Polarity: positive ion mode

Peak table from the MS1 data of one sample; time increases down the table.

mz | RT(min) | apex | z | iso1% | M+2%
258.887 | 21.15 | 6.0e5 | - | - | -
172.977 | 21.15 | 5.7e5 | - | - | -
181.014 | 21.15 | 3.3e5 | - | - | -
139.988 | 21.15 | 3.1e5 | - | - | -
397.191 | 21.15 | 3.0e5 | - | - | -
264.004 | 21.15 | 2.4e5 | - | - | -
189.980 | 21.15 | 2.4e5 | - | - | -
223.988 | 21.20 | 6.4e5 | - | - | -
228.986 | 21.20 | 6.4e5 | - | - | -
217.003 | 21.20 | 6.3e5 | - | - | -
213.185 | 21.20 | 4.1e5 | - | - | -
275.889 | 21.20 | 2.6e5 | - | - | -
420.091 | 21.20 | 2.3e5 | - | - | -
473.226 | 21.20 | 2.3e5 | - | - | -
249.970 | 21.20 | 2.0e5 | - | - | -
128.951 | 21.20 | 1.8e5 | - | - | -
145.310 | 21.25 | 1.3e6 | - | - | -
223.096 | 21.25 | 4.1e5 | - | - | -
228.007 | 21.25 | 3.2e5 | - | - | -
218.182 | 21.25 | 2.4e5 | - | - | -
358.131 | 21.30 | 7.1e5 | - | - | -
360.132 | 21.30 | 6.4e5 | - | - | -
333.149 | 21.30 | 5.4e5 | - | - | -
375.134 | 21.30 | 5.0e5 | - | - | -
255.136 | 21.30 | 4.5e5 | - | - | -
240.165 | 21.30 | 4.3e5 | - | - | -
355.128 | 21.30 | 4.1e5 | - | - | -
307.150 | 21.30 | 3.1e5 | - | - | -
301.888 | 21.30 | 2.1e5 | - | - | -
186.956 | 21.36 | 6.0e5 | - | - | -
284.911 | 21.36 | 4.8e5 | - | - | -
171.993 | 21.36 | 2.2e5 | - | - | -
156.991 | 21.41 | 3.4e5 | - | - | -
184.961 | 21.41 | 2.4e5 | - | - | -
177.080 | 21.41 | 2.2e5 | - | - | -
184.986 | 21.46 | 1.1e6 | - | - | -
223.988 | 21.46 | 5.8e5 | - | - | -
254.949 | 21.46 | 5.2e5 | - | - | -
156.990 | 21.46 | 1.7e5 | - | - | -
266.244 | 21.51 | 1.0e6 | - | - | -
196.017 | 21.51 | 6.0e5 | - | - | -
224.012 | 21.51 | 3.7e5 | - | - | -
295.110 | 21.57 | 1.0e6 | - | - | -
237.146 | 21.57 | 4.1e5 | - | - | -
317.092 | 21.57 | 4.0e5 | - | - | -
189.980 | 21.57 | 2.0e5 | - | - | -
158.003 | 21.57 | 1.8e5 | - | - | -
241.222 | 21.57 | 1.6e5 | - | - | -
228.986 | 21.62 | 6.6e5 | - | - | -
232.162 | 21.62 | 4.8e5 | - | - | -
215.164 | 21.62 | 3.9e5 | - | - | -
203.983 | 21.62 | 2.3e5 | - | - | -
141.983 | 21.62 | 1.8e5 | - | - | -
209.660 | 21.62 | 1.7e5 | - | - | -
217.003 | 21.67 | 5.6e5 | - | - | -
291.253 | 21.67 | 4.5e5 | - | - | -
217.998 | 21.67 | 4.0e5 | - | - | -
239.225 | 21.67 | 3.7e5 | - | - | -
266.938 | 21.67 | 3.7e5 | - | - | -
158.961 | 21.67 | 3.4e5 | - | - | -
200.991 | 21.67 | 3.3e5 | - | - | -
202.996 | 21.67 | 2.2e5 | - | - | -
198.017 | 21.67 | 2.1e5 | - | - | -
284.911 | 21.72 | 5.9e5 | - | - | -
500.322 | 21.72 | 4.9e5 | - | - | -
167.013 | 21.72 | 3.7e5 | - | - | -
199.975 | 21.72 | 3.5e5 | - | - | -
156.990 | 21.72 | 2.6e5 | - | - | -
139.988 | 21.72 | 2.5e5 | - | - | -
173.030 | 21.72 | 2.1e5 | - | - | -
167.982 | 21.72 | 1.4e5 | - | - | -
184.985 | 21.78 | 9.6e5 | - | - | -
277.965 | 21.78 | 7.7e5 | - | - | -
195.993 | 21.78 | 4.6e5 | - | - | -
258.886 | 21.78 | 4.5e5 | - | - | -
251.185 | 21.78 | 2.8e5 | - | - | -
337.258 | 21.83 | 1.2e6 | - | - | -
177.145 | 21.83 | 1.0e6 | - | - | -
237.185 | 21.83 | 9.4e5 | - | - | -
158.961 | 21.83 | 7.0e5 | - | - | -
354.277 | 21.83 | 4.3e5 | - | - | -
200.996 | 21.83 | 4.0e5 | - | - | -
213.983 | 21.83 | 2.5e5 | - | - | -
257.928 | 21.83 | 2.1e5 | - | - | -
229.141 | 21.83 | 2.0e5 | - | - | -
313.097 | 21.88 | 3.7e5 | - | - | -
286.906 | 21.88 | 3.4e5 | - | - | -
158.003 | 21.88 | 2.4e5 | - | - | -
113.964 | 21.88 | 1.3e5 | - | - | -
199.169 | 21.93 | 1.2e6 | 1 | 17 | -
213.185 | 21.93 | 5.5e5 | - | - | -
226.012 | 21.93 | 4.9e5 | - | - | -
354.124 | 21.93 | 4.5e5 | - | - | -
199.975 | 21.93 | 3.6e5 | - | - | -
280.915 | 21.93 | 1.7e5 | - | - | -
326.378 | 21.99 | 1.0e6 | - | - | -
204.967 | 21.99 | 7.6e5 | - | - | -
223.988 | 21.99 | 6.5e5 | - | - | -
211.004 | 21.99 | 5.0e5 | - | - | -
254.949 | 21.99 | 4.8e5 | - | - | -
217.998 | 21.99 | 4.6e5 | - | - | -
224.186 | 21.99 | 4.2e5 | - | - | -
393.240 | 21.99 | 3.4e5 | - | - | -
228.007 | 21.99 | 2.4e5 | - | - | -
301.888 | 21.99 | 2.3e5 | - | - | -
247.658 | 21.99 | 2.2e5 | - | - | -
203.971 | 21.99 | 2.1e5 | - | - | -
393.220 | 21.99 | 1.8e5 | - | - | -
145.309 | 22.04 | 1.0e6 | - | - | -
145.309 | 22.04 | 8.3e5 | - | - | -
201.976 | 22.04 | 6.2e5 | - | - | -
214.090 | 22.04 | 5.0e5 | - | - | -
239.225 | 22.04 | 4.6e5 | - | - | -
316.914 | 22.04 | 2.8e5 | - | - | -
158.986 | 22.04 | 2.6e5 | - | - | -
320.874 | 22.04 | 1.9e5 | - | - | -
183.010 | 22.04 | 1.8e5 | - | - | -
181.014 | 22.09 | 3.5e5 | - | - | -
156.990 | 22.09 | 2.6e5 | - | - | -
253.179 | 22.09 | 2.5e5 | - | - | -
158.986 | 22.09 | 1.6e5 | - | - | -
236.222 | 22.14 | 8.7e5 | - | - | -
277.965 | 22.14 | 7.8e5 | - | - | -
197.992 | 22.14 | 4.1e5 | - | - | -
203.971 | 22.14 | 2.9e5 | - | - | -
207.985 | 22.14 | 2.6e5 | - | - | -
217.180 | 22.19 | 7.7e5 | - | - | -
195.993 | 22.19 | 4.9e5 | - | - | -
266.938 | 22.19 | 4.6e5 | - | - | -
397.191 | 22.19 | 3.7e5 | - | - | -
262.987 | 22.19 | 3.2e5 | - | - | -
203.983 | 22.19 | 3.1e5 | - | - | -
313.097 | 22.19 | 3.0e5 | - | - | -
234.943 | 22.19 | 2.4e5 | - | - | -
461.363 | 22.19 | 2.1e5 | - | - | -
303.884 | 22.25 | 1.1e6 | - | - | -
207.159 | 22.25 | 4.8e5 | - | - | -
200.996 | 22.25 | 4.2e5 | - | - | -
224.012 | 22.25 | 4.0e5 | - | - | -
171.993 | 22.25 | 2.7e5 | - | - | -
209.660 | 22.25 | 1.5e5 | - | - | -
172.977 | 22.30 | 6.1e5 | - | - | -
258.887 | 22.30 | 5.5e5 | - | - | -
282.910 | 22.30 | 4.3e5 | - | - | -
200.991 | 22.30 | 2.6e5 | - | - | -
230.982 | 22.30 | 1.9e5 | - | - | -
186.058 | 22.35 | 2.6e5 | - | - | -
172.956 | 22.35 | 1.5e5 | - | - | -
199.029 | 22.40 | 1.1e6 | - | - | -
306.892 | 22.40 | 7.0e5 | - | - | -
254.949 | 22.40 | 5.0e5 | - | - | -
325.937 | 22.40 | 4.5e5 | - | - | -
199.975 | 22.40 | 3.3e5 | - | - | -
183.010 | 22.40 | 1.7e5 | - | - | -
145.309 | 22.46 | 5.6e5 | - | - | -
299.081 | 22.46 | 2.2e5 | - | - | -
190.987 | 22.46 | 1.7e5 | - | - | -
237.185 | 22.51 | 8.5e5 | - | - | -
217.180 | 22.51 | 6.7e5 | - | - | -
195.993 | 22.51 | 5.6e5 | - | - | -
173.030 | 22.51 | 3.9e5 | - | - | -
223.096 | 22.51 | 2.9e5 | - | - | -
332.893 | 22.51 | 2.4e5 | - | - | -
275.889 | 22.51 | 2.0e5 | - | - | -
277.965 | 22.56 | 8.0e5 | - | - | -
225.987 | 22.56 | 4.4e5 | - | - | -
321.894 | 22.56 | 3.8e5 | - | - | -
158.003 | 22.56 | 2.7e5 | - | - | -
232.980 | 22.56 | 2.6e5 | - | - | -
288.919 | 22.56 | 2.6e5 | - | - | -
139.987 | 22.56 | 2.5e5 | - | - | -
145.310 | 22.56 | 2.1e5 | - | - | -
255.644 | 22.56 | 1.7e5 | - | - | -
204.967 | 22.61 | 7.9e5 | - | - | -
215.164 | 22.61 | 6.5e5 | - | - | -
217.998 | 22.61 | 5.1e5 | - | - | -
230.982 | 22.61 | 2.9e5 | - | - | -
156.990 | 22.61 | 2.9e5 | - | - | -
171.993 | 22.61 | 2.4e5 | - | - | -
241.222 | 22.61 | 1.9e5 | - | - | -
254.915 | 22.61 | 1.6e5 | - | - | -
297.082 | 22.67 | 1.2e6 | - | - | -
284.911 | 22.67 | 6.8e5 | - | - | -
184.961 | 22.67 | 4.0e5 | - | - | -
225.043 | 22.67 | 3.9e5 | - | - | -
167.013 | 22.67 | 3.1e5 | - | - | -
139.988 | 22.67 | 3.1e5 | - | - | -
113.964 | 22.67 | 2.4e5 | - | - | -
251.164 | 22.67 | 1.4e5 | - | - | -
213.185 | 22.72 | 8.2e5 | - | - | -
154.990 | 22.72 | 7.0e5 | - | - | -
304.891 | 22.77 | 8.7e5 | - | - | -
217.003 | 22.77 | 6.7e5 | - | - | -
254.949 | 22.77 | 4.5e5 | - | - | -
181.014 | 22.77 | 3.1e5 | - | - | -
219.174 | 22.77 | 2.1e5 | - | - | -
277.965 | 22.82 | 8.5e5 | - | - | -
237.185 | 22.82 | 7.7e5 | - | - | -
201.976 | 22.82 | 5.3e5 | - | - | -
227.200 | 22.82 | 4.7e5 | - | - | -
331.885 | 22.82 | 3.5e5 | - | - | -
597.303 | 22.82 | 2.7e5 | - | - | -
190.981 | 22.82 | 1.6e5 | - | - | -
245.993 | 22.88 | 7.8e5 | - | - | -
225.987 | 22.88 | 5.8e5 | - | - | -
199.975 | 22.88 | 3.3e5 | - | - | -
189.980 | 22.88 | 2.8e5 | - | - | -
198.017 | 22.88 | 2.8e5 | - | - | -
213.983 | 22.88 | 2.5e5 | - | - | -
203.983 | 22.88 | 2.3e5 | - | - | -
141.983 | 22.88 | 1.4e5 | - | - | -
211.004 | 22.93 | 4.8e5 | - | - | -
207.159 | 22.93 | 3.5e5 | - | - | -
254.211 | 22.93 | 3.2e5 | - | - | -
337.274 | 22.93 | 3.2e5 | - | - | -
211.169 | 22.93 | 1.8e5 | - | - | -
303.884 | 22.98 | 1.2e6 | - | - | -
217.180 | 22.98 | 7.3e5 | - | - | -
331.029 | 22.98 | 4.5e5 | - | - | -
266.938 | 22.98 | 4.5e5 | - | - | -
197.992 | 22.98 | 4.3e5 | - | - | -
156.991 | 22.98 | 3.6e5 | - | - | -
215.164 | 22.98 | 2.5e5 | - | - | -
241.884 | 22.98 | 2.4e5 | - | - | -
403.809 | 22.98 | 2.1e5 | - | - | -
201.983 | 22.98 | 1.7e5 | - | - | -
207.017 | 22.98 | 1.6e5 | - | - | -
304.891 | 23.03 | 9.1e5 | - | - | -
196.017 | 23.03 | 6.1e5 | - | - | -
251.185 | 23.03 | 3.3e5 | - | - | -
288.919 | 23.03 | 2.7e5 | - | - | -
180.990 | 23.03 | 2.2e5 | - | - | -
145.307 | 23.09 | 9.3e5 | - | - | -
224.012 | 23.09 | 4.2e5 | - | - | -
214.089 | 23.09 | 3.7e5 | - | - | -
171.993 | 23.09 | 3.0e5 | - | - | -
167.013 | 23.09 | 2.8e5 | - | - | -
234.943 | 23.09 | 1.9e5 | - | - | -
199.029 | 23.14 | 1.1e6 | - | - | -
277.965 | 23.14 | 8.9e5 | - | - | -
308.887 | 23.14 | 3.3e5 | - | - | -
223.096 | 23.14 | 3.3e5 | - | - | -
461.363 | 23.14 | 2.3e5 | - | - | -
272.902 | 23.14 | 2.3e5 | - | - | -
253.908 | 23.14 | 1.8e5 | - | - | -
145.308 | 23.19 | 1.1e6 | - | - | -
158.961 | 23.19 | 6.3e5 | - | - | -
239.225 | 23.19 | 6.2e5 | - | - | -
286.881 | 23.19 | 4.5e5 | - | - | -
156.990 | 23.19 | 3.0e5 | - | - | -
230.982 | 23.19 | 2.9e5 | - | - | -
614.330 | 23.19 | 2.8e5 | - | - | -
213.184 | 23.19 | 2.8e5 | - | - | -
203.971 | 23.19 | 2.6e5 | - | - | -
227.145 | 23.19 | 2.3e5 | - | - | -
434.335 | 23.19 | 2.1e5 | - | - | -
185.023 | 23.19 | 1.8e5 | - | - | -
244.227 | 23.19 | 1.7e5 | - | - | -
172.977 | 23.24 | 7.1e5 | - | - | -
258.887 | 23.24 | 4.7e5 | - | - | -
217.998 | 23.24 | 4.3e5 | - | - | -
224.186 | 23.24 | 3.9e5 | - | - | -
229.141 | 23.24 | 2.9e5 | - | - | -
254.915 | 23.24 | 1.8e5 | - | - | -
259.190 | 23.30 | 1.3e6 | - | - | -
154.990 | 23.30 | 8.4e5 | - | - | -
211.004 | 23.30 | 4.2e5 | - | - | -
223.096 | 23.30 | 3.2e5 | - | - | -
300.921 | 23.30 | 2.8e5 | - | - | -
229.180 | 23.30 | 2.2e5 | - | - | -
244.191 | 23.30 | 2.0e5 | - | - | -
170.981 | 23.30 | 1.7e5 | - | - | -
309.126 | 23.35 | 5.4e5 | - | - | -
214.090 | 23.35 | 5.0e5 | - | - | -
199.029 | 23.35 | 3.8e5 | - | - | -
200.996 | 23.35 | 3.6e5 | - | - | -
181.014 | 23.35 | 3.3e5 | - | - | -
167.982 | 23.35 | 1.9e5 | - | - | -
239.200 | 23.35 | 1.7e5 | - | - | -
145.307 | 23.40 | 1.1e6 | - | - | -
354.124 | 23.40 | 7.7e5 | - | - | -
313.097 | 23.40 | 7.6e5 | - | - | -
269.211 | 23.40 | 2.0e5 | - | - | -
172.956 | 23.40 | 1.8e5 | - | - | -
245.993 | 23.45 | 6.0e5 | - | - | -
228.986 | 23.45 | 5.8e5 | - | - | -
158.961 | 23.45 | 5.5e5 | - | - | -
184.961 | 23.45 | 3.7e5 | - | - | -
199.975 | 23.45 | 3.6e5 | - | - | -
173.030 | 23.45 | 3.4e5 | - | - | -
251.185 | 23.45 | 3.1e5 | - | - | -
184.003 | 23.45 | 2.0e5 | - | - | -
201.976 | 23.51 | 6.3e5 | - | - | -
202.996 | 23.51 | 2.8e5 | - | - | -
158.986 | 23.51 | 2.4e5 | - | - | -
200.991 | 23.51 | 2.3e5 | - | - | -
141.983 | 23.51 | 1.8e5 | - | - | -
303.884 | 23.56 | 1.1e6 | - | - | -
213.185 | 23.56 | 6.1e5 | - | - | -
579.293 | 23.56 | 5.1e5 | - | - | -
139.988 | 23.56 | 3.0e5 | - | - | -
145.306 | 23.61 | 1.0e6 | - | - | -
286.881 | 23.61 | 4.5e5 | - | - | -
254.211 | 23.61 | 3.8e5 | - | - | -
304.175 | 23.66 | 5.4e5 | - | - | -
156.990 | 23.66 | 3.6e5 | - | - | -
167.013 | 23.66 | 2.3e5 | - | - | -
276.897 | 23.66 | 2.0e5 | - | - | -
209.660 | 23.66 | 1.9e5 | - | - | -
232.967 | 23.66 | 1.9e5 | - | - | -
327.078 | 23.72 | 9.5e5 | - | - | -
204.967 | 23.72 | 8.0e5 | - | - | -
197.992 | 23.72 | 3.1e5 | - | - | -
223.096 | 23.72 | 2.8e5 | - | - | -
145.305 | 23.77 | 1.0e6 | - | - | -
145.305 | 23.77 | 7.9e5 | - | - | -
251.185 | 23.77 | 3.9e5 | - | - | -
211.169 | 23.77 | 3.0e5 | - | - | -
420.319 | 23.82 | 1.3e6 | - | - | -
277.965 | 23.82 | 6.5e5 | - | - | -
172.977 | 23.82 | 6.4e5 | - | - | -
195.993 | 23.82 | 5.3e5 | - | - | -
228.196 | 23.82 | 2.1e5 | - | - | -
209.154 | 23.82 | 1.9e5 | - | - | -
145.305 | 23.87 | 9.1e5 | - | - | -
315.195 | 23.87 | 6.2e5 | - | - | -
284.222 | 23.87 | 5.5e5 | - | - | -
145.306 | 23.87 | 5.1e5 | - | - | -
207.159 | 23.87 | 4.8e5 | - | - | -
181.014 | 23.87 | 4.0e5 | - | - | -
247.658 | 23.87 | 3.5e5 | - | - | -
196.017 | 23.93 | 5.1e5 | - | - | -
158.961 | 23.93 | 4.9e5 | - | - | -
231.159 | 23.93 | 2.4e5 | - | - | -
217.180 | 23.98 | 5.5e5 | - | - | -
217.998 | 23.98 | 4.3e5 | - | - | -
200.996 | 23.98 | 3.9e5 | - | - | -
158.961 | 23.98 | 2.4e5 | - | - | -
219.174 | 24.03 | 8.1e5 | - | - | -
217.003 | 24.03 | 5.8e5 | - | - | -
223.148 | 24.03 | 4.5e5 | - | - | -
254.915 | 24.03 | 1.5e5 | - | - | -
145.305 | 24.08 | 1.2e6 | - | - | -
186.981 | 24.08 | 7.9e5 | - | - | -
243.002 | 24.08 | 3.3e5 | - | - | -
173.030 | 24.08 | 3.2e5 | - | - | -
139.988 | 24.08 | 2.5e5 | - | - | -
293.175 | 24.08 | 2.2e5 | - | - | -
232.980 | 24.08 | 2.0e5 | - | - | -
251.005 | 24.08 | 1.9e5 | - | - | -
241.180 | 24.08 | 1.8e5 | - | - | -
224.186 | 24.14 | 4.9e5 | - | - | -
258.886 | 24.14 | 3.8e5 | - | - | -
171.993 | 24.14 | 2.7e5 | - | - | -
158.003 | 24.14 | 2.3e5 | - | - | -
181.988 | 24.14 | 2.2e5 | - | - | -
309.227 | 24.14 | 1.9e5 | - | - | -
528.411 | 24.19 | 8.7e5 | - | - | -
284.911 | 24.19 | 7.8e5 | - | - | -
196.017 | 24.19 | 5.4e5 | - | - | -
286.906 | 24.19 | 5.3e5 | - | - | -
207.159 | 24.19 | 4.5e5 | - | - | -
223.096 | 24.19 | 3.8e5 | - | - | -
199.975 | 24.19 | 3.6e5 | - | - | -
241.216 | 24.19 | 3.4e5 | - | - | -
229.141 | 24.19 | 3.0e5 | - | - | -
308.887 | 24.19 | 2.9e5 | - | - | -
200.991 | 24.19 | 2.8e5 | - | - | -
272.222 | 24.19 | 2.2e5 | - | - | -
215.983 | 24.19 | 1.9e5 | - | - | -
484.384 | 24.24 | 1.2e6 | - | - | -
226.012 | 24.24 | 7.0e5 | - | - | -
217.998 | 24.24 | 5.5e5 | - | - | -
304.175 | 24.24 | 4.9e5 | - | - | -
200.996 | 24.24 | 4.8e5 | - | - | -
264.004 | 24.24 | 3.7e5 | - | - | -
167.013 | 24.24 | 3.0e5 | - | - | -
241.222 | 24.24 | 2.9e5 | - | - | -
203.983 | 24.24 | 2.5e5 | - | - | -
283.263 | 24.24 | 2.2e5 | - | - | -
255.644 | 24.24 | 2.0e5 | - | - | -
440.358 | 24.29 | 1.2e6 | - | - | -
199.029 | 24.29 | 1.0e6 | - | - | -
396.332 | 24.29 | 6.9e5 | - | - | -
195.993 | 24.29 | 4.2e5 | - | - | -
211.004 | 24.29 | 3.7e5 | - | - | -
249.957 | 24.29 | 2.2e5 | - | - | -
368.292 | 24.29 | 2.2e5 | - | - | -
259.016 | 24.29 | 2.1e5 | - | - | -
227.201 | 24.35 | 7.2e5 | - | - | -
352.306 | 24.35 | 6.0e5 | - | - | -
247.227 | 24.35 | 4.8e5 | - | - | -
257.190 | 24.40 | 7.2e5 | - | - | -
216.196 | 24.40 | 6.4e5 | - | - | -
300.290 | 24.40 | 5.5e5 | - | - | -
266.938 | 24.40 | 5.5e5 | - | - | -
241.216 | 24.40 | 3.9e5 | - | - | -
199.169 | 24.45 | 1.2e6 | - | - | -
284.911 | 24.45 | 8.9e5 | - | - | -
245.993 | 24.45 | 6.9e5 | - | - | -
